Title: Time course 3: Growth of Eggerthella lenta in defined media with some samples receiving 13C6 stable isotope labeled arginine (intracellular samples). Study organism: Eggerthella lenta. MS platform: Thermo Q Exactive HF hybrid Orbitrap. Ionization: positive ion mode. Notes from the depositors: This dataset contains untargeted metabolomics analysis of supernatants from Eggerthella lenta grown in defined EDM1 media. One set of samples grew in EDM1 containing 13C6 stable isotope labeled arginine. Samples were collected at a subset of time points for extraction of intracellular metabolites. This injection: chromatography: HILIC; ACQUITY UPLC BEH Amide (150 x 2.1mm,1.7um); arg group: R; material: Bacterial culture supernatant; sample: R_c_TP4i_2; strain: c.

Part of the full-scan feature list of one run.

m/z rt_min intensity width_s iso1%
214.148 6.40 3.3e5 10 11
195.123 6.40 5.6e4 27 -
125.107 6.41 1.1e5 32 -
213.974 6.41 5.3e4 12 -
60.045 6.42 2.5e5 16 -
106.086 6.42 2.4e5 14 -
61.040 6.42 1.4e5 24 -
239.150 6.42 7.1e4 5 -
73.089 6.42 4.2e4 15 -
88.076 6.43 3.5e5 10 -
70.065 6.43 2.9e5 8 -
73.076 6.43 2.0e5 6 11
215.035 6.43 4.1e4 32 -
214.067 6.44 1.9e5 17 -
227.220 6.44 4.6e4 20 -
213.869 6.44 4.4e4 9 -
179.064 6.44 4.3e4 23 -
214.112 6.46 2.3e5 5 -
214.035 6.46 2.1e5 10 -
214.977 6.46 8.4e4 7 -
213.207 6.46 8.2e4 7 -
193.930 6.46 4.0e4 25 -
214.070 6.47 3.3e5 3 -
196.162 6.47 2.3e5 27 -
196.152 6.47 6.3e4 17 -
64.016 6.47 5.3e4 17 -
209.092 6.47 4.0e4 14 -
184.134 6.47 3.8e4 38 -
220.108 6.48 5.2e4 3 -
180.102 6.48 5.0e4 4 -
216.074 6.48 4.9e4 10 -
214.144 6.49 1.8e5 2 -
73.076 6.52 1.9e5 6 -
231.111 6.52 1.0e5 5 -
214.057 6.52 9.5e4 7 -
231.103 6.52 7.3e4 40 -
196.166 6.53 3.3e5 4 -
60.056 6.53 2.4e5 3 -
100.112 6.53 2.0e5 63 -
95.049 6.53 1.8e5 3 -
216.081 6.53 9.0e4 3 -
200.074 6.53 4.1e4 13 -
146.118 6.54 3.0e5 5 -
105.045 6.54 1.6e5 46 -
197.168 6.54 9.2e4 12 -
76.076 6.56 1.3e5 4 -
145.170 6.56 1.0e5 21 -
214.032 6.57 3.3e5 23 -
60.056 6.57 2.2e5 4 -
240.123 6.57 1.1e5 4 -
215.105 6.57 1.1e5 6 -
198.196 6.57 7.0e4 14 -
231.130 6.57 6.9e4 8 -
78.042 6.57 5.5e4 7 -
208.181 6.57 5.3e4 8 -
132.108 6.57 3.8e4 7 -
214.972 6.58 1.5e5 8 -
196.120 6.58 6.4e4 19 -
140.082 6.58 3.9e4 4 -
142.004 6.59 1.9e5 110 -
75.094 6.59 5.4e4 24 -
214.210 6.59 4.6e4 11 -
228.232 6.60 3.9e4 12 -
214.123 6.61 8.0e4 25 -
120.066 6.62 2.8e5 99 -
717.063 6.62 6.0e4 7 -
106.050 6.62 5.0e4 10 -
95.049 6.63 2.0e5 6 9
360.202 6.63 1.6e5 3 -
713.068 6.63 1.4e5 7 -
711.071 6.63 1.2e5 6 20
715.065 6.63 1.2e5 7 -
214.060 6.63 1.1e5 18 -
132.105 6.63 7.3e4 7 -
226.204 6.63 4.7e4 3 -
340.048 6.63 4.4e4 4 -
130.050 6.64 1.4e5 6 -
215.081 6.64 8.4e4 16 -
215.077 6.64 4.9e4 18 -
214.030 6.65 2.6e5 9 -
217.098 6.65 7.0e4 69 -
100.039 6.65 6.3e4 31 -
60.058 6.65 4.4e4 19 -
196.181 6.67 1.4e5 19 -
239.150 6.67 1.1e5 6 -
78.042 6.67 5.0e4 3 -
84.911 6.68 3.3e5 3 -
214.067 6.68 2.2e5 6 -
210.113 6.69 6.0e5 3 11
60.045 6.69 2.7e5 17 -
214.035 6.69 2.0e5 6 -
128.118 6.69 1.9e5 27 -
86.909 6.69 1.4e5 5 -
107.070 6.69 9.5e4 62 -
198.196 6.69 5.0e4 7 -
90.055 6.70 3.9e5 6 -
70.065 6.70 3.0e5 29 -
206.085 6.70 9.5e4 3 -
196.153 6.70 5.8e4 6 -
186.930 6.70 4.6e4 6 -
